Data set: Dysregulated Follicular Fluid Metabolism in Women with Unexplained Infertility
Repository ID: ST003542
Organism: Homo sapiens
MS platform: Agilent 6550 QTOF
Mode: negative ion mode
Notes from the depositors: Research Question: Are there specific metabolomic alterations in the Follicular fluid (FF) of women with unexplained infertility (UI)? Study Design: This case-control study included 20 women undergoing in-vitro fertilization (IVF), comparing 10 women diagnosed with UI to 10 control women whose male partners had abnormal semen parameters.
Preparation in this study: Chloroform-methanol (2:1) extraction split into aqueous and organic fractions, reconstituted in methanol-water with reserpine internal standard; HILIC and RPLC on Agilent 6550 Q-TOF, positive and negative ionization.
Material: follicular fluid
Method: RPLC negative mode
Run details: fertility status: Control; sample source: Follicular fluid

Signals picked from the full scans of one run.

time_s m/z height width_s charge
769 831.0119 2.4e3 289 -
769 234.9920 2.3e3 31 -
769 907.0170 2.1e3 240 -
769 889.0078 2.0e3 49 -
769 576.8014 1.7e3 268 -
769 966.5624 1.6e3 64 -
769 184.9819 1.6e3 32 -
771 753.0095 2.8e3 301 -
771 755.0084 2.7e3 296 -
771 781.0075 2.4e3 289 -
771 839.0123 2.4e3 257 -
771 813.0108 2.4e3 290 -
771 823.0068 2.3e3 72 -
771 887.0150 2.2e3 294 -
771 208.9984 2.2e3 16 -
771 835.0129 2.2e3 298 -
771 893.0159 2.1e3 288 -
771 229.9911 2.1e3 151 -
771 905.0162 2.1e3 234 -
771 903.0150 2.0e3 182 -
771 574.8048 1.3e3 10 -
771 172.9995 1.3e3 59 -
775 751.0070 2.8e3 140 -
775 845.5582 2.7e3 202 -
775 743.0089 2.7e3 301 -
775 745.0056 2.6e3 277 -
775 771.0097 2.6e3 296 -
775 542.8402 2.5e3 255 -
775 865.0147 2.3e3 296 -
775 901.0147 2.2e3 290 -
775 544.8374 2.2e3 279 -
775 963.0189 1.8e3 307 -
775 983.0179 1.8e3 172 -
775 191.0127 1.7e3 100 -
775 963.5473 1.6e3 69 -
775 864.6624 1.4e3 57 1
776 773.0097 2.5e3 296 -
776 777.0109 2.5e3 301 -
776 841.0147 2.4e3 295 -
776 234.9943 2.4e3 291 -
776 829.0132 2.4e3 285 -
776 809.0124 2.3e3 298 -
776 853.6535 2.2e3 72 -
776 953.0174 2.1e3 114 -
776 895.5915 1.7e3 60 -
776 973.0182 1.6e3 79 -
776 326.0198 1.5e3 25 -
776 162.0158 1.4e3 88 -
776 546.8349 1.2e3 82 -
777 190.9919 2.8e3 236 -
777 721.0079 2.8e3 288 -
777 741.0090 2.7e3 293 -
777 198.9921 2.6e3 67 -
777 749.0094 2.6e3 277 -
777 787.0108 2.6e3 296 -
777 807.0116 2.4e3 290 -
777 821.0130 2.4e3 301 -
777 853.0143 2.3e3 284 -
777 879.0156 2.1e3 301 -
777 925.0166 2.0e3 293 -
777 951.0172 1.8e3 302 -
777 578.7987 1.5e3 275 -
778 709.0078 2.8e3 201 -
778 727.0095 2.8e3 290 -
778 208.9816 2.6e3 16 -
778 793.0104 2.6e3 293 -
778 827.0126 2.3e3 294 -
778 913.0167 1.9e3 304 -
779 763.0092 2.6e3 293 -
779 943.0175 2.1e3 292 -
779 915.0174 2.1e3 251 -
779 933.0179 2.0e3 276 -
779 895.0126 2.0e3 290 -
779 917.0182 2.0e3 288 -
779 935.0179 1.9e3 253 -
779 185.0000 1.4e3 43 -
782 757.0097 2.7e3 229 -
782 801.0119 2.6e3 294 -
782 791.0119 2.5e3 301 -
782 851.0133 2.5e3 126 -
782 805.0115 2.4e3 285 -
782 871.0146 2.4e3 199 -
782 897.0178 2.2e3 267 -
782 881.0150 2.0e3 209 -
782 999.0203 1.7e3 220 -
785 739.0068 2.8e3 130 -
785 128.9940 2.7e3 263 -
785 867.0153 2.2e3 295 -
785 859.0150 2.2e3 112 -
785 891.0161 1.9e3 310 -
785 967.0199 1.8e3 296 -
785 540.8423 1.8e3 287 -
788 849.0130 2.2e3 243 -
788 923.0177 1.9e3 218 -
788 951.0222 1.8e3 17 -
788 969.5658 1.3e3 27 -
789 967.5628 2.8e3 68 -
789 761.0096 2.7e3 287 -
789 196.9991 2.6e3 56 -
789 819.0122 2.6e3 298 -
